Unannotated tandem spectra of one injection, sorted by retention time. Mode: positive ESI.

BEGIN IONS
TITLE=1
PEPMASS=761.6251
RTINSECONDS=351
703.5731 100
184.0732 26
761.6190 12
END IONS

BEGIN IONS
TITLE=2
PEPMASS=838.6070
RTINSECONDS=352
780.5518 100
838.6036 21
184.0732 11
END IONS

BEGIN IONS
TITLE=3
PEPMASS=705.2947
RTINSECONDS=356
184.0735 100
185.0765 30
186.0778 12
END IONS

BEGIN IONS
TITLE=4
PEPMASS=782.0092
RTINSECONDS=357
184.0737 100
780.0543 6
END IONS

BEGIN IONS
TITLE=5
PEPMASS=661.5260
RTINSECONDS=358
520.5051 100
661.5255 89
502.4944 40
643.5119 20
264.2687 14
280.2621 5
600.4871 5
END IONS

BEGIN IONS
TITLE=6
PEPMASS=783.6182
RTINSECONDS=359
184.0730 100
185.0758 36
781.0517 13
124.9997 5
END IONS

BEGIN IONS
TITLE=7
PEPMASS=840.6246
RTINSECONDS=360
782.5672 100
840.6124 28
184.0730 12
END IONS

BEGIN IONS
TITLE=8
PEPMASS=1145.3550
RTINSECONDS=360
751.5655 100
804.5471 75
729.5815 73
725.5453 63
807.5678 60
782.5822 56
783.5621 49
782.5499 44
756.5533 37
184.0703 32
756.5671 32
806.5412 26
757.5608 25
752.5723 22
703.5715 19
706.5266 18
730.5894 16
830.5564 16
END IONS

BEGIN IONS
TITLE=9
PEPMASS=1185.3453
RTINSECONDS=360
782.5586 100
806.5661 89
783.5739 47
807.5582 40
782.5931 33
804.5287 15
784.5994 15
805.5608 14
805.5328 13
758.5572 13
184.0704 13
502.3328 12
804.5549 10
756.5721 9
757.5799 7
752.5809 7
1009.5259 6
808.5828 6
END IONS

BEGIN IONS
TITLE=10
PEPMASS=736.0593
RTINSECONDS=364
736.0558 100
184.0737 77
185.0767 24
676.5186 21
732.5424 20
186.0764 20
552.5364 14
546.5140 11
528.5156 9
733.2050 8
187.0835 6
502.4995 5
734.1836 4
125.0005 4
503.5002 3
190.7902 3
END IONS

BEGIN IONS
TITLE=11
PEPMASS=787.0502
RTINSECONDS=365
787.0482 100
184.0735 18
478.3299 6
550.3303 5
623.5073 4
185.0770 3
528.5201 3
733.5493 2
186.0805 2
658.9323 2
708.4604 2
622.9359 2
729.5834 2
784.5569 1
732.5278 1
712.2599 1
187.0812 1
86.1022 1
END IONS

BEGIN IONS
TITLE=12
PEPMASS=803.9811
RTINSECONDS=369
783.5715 100
782.5668 92
184.0739 54
784.5752 26
185.0779 5
END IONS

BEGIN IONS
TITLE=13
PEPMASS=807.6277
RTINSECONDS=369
184.0741 100
185.0768 41
804.9776 22
125.0009 7
END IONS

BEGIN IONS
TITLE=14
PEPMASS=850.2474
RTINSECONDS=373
850.2452 100
355.0692 39
371.0999 30
445.1166 18
429.0859 15
815.2080 14
281.0502 9
341.0150 9
782.5661 7
503.1030 6
297.0813 4
223.0612 4
266.9964 3
577.1220 3
184.0728 3
519.1370 3
359.0299 2
299.0594 2
END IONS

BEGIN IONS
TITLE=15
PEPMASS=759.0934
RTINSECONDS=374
184.0731 100
185.0750 14
125.0004 13
756.1325 7
86.0981 6
184.9623 5
496.3386 5
757.1309 4
END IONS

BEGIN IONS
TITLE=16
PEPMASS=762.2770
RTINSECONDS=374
184.0730 100
185.0764 44
186.0772 43
187.0794 10
758.5610 6
759.5676 6
END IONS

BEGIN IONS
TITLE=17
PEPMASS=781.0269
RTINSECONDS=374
760.5710 100
759.5704 92
184.0731 82
761.5784 44
758.5679 39
185.0759 17
721.4749 12
597.4822 9
762.5814 9
186.0767 8
575.5001 4
END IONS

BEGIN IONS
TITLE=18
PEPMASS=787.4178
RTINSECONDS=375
758.5673 100
184.0732 96
782.5683 87
186.0775 30
185.0761 26
187.0788 10
759.5674 5
END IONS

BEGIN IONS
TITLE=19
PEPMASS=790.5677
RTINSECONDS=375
790.5688 100
782.5684 83
184.0735 26
END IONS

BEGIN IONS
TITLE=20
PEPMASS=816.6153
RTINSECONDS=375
758.5661 100
816.6072 28
184.0730 18
END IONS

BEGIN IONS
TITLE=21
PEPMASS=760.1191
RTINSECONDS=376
184.0736 100
185.0762 40
125.0004 10
186.0778 8
757.1316 5
86.0982 4
END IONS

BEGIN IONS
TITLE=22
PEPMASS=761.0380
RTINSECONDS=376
184.0735 100
185.0767 47
186.0779 21
125.0000 6
758.1338 5
END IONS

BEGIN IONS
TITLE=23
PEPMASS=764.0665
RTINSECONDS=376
623.5016 100
579.5316 34
END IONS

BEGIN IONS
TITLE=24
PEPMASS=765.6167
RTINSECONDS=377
624.5051 100
580.5364 35
623.5023 7
579.5323 4
END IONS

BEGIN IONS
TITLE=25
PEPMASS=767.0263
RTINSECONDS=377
758.5653 100
184.0734 20
759.5695 12
END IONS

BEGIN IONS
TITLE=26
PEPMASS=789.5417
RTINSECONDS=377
789.5430 100
478.3299 12
526.3291 10
661.4193 5
759.5643 5
184.0761 4
758.5817 4
502.3233 3
575.5143 2
502.3411 2
761.4397 2
604.5366 2
783.5670 2
782.5590 2
637.4265 1
758.5543 1
786.9889 1
787.0222 1
END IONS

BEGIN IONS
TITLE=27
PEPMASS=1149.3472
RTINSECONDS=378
758.5678 100
782.5676 50
759.5706 14
184.0726 9
783.5699 7
1149.3383 5
END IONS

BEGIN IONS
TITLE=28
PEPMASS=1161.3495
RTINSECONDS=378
782.5695 100
758.5693 78
1161.3411 24
759.5704 15
783.5732 13
184.0724 10
806.5691 10
780.5497 9
781.5500 7
805.5518 4
END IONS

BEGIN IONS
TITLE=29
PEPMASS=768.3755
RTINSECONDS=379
579.5322 100
759.5709 27
760.5742 19
758.5677 17
184.0735 8
751.5479 7
END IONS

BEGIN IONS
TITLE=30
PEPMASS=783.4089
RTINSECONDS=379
184.0734 100
185.0762 36
781.0547 13
125.0001 5
END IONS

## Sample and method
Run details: method: reversed phase LC-QTOF; run type: pooled QC
Dataset: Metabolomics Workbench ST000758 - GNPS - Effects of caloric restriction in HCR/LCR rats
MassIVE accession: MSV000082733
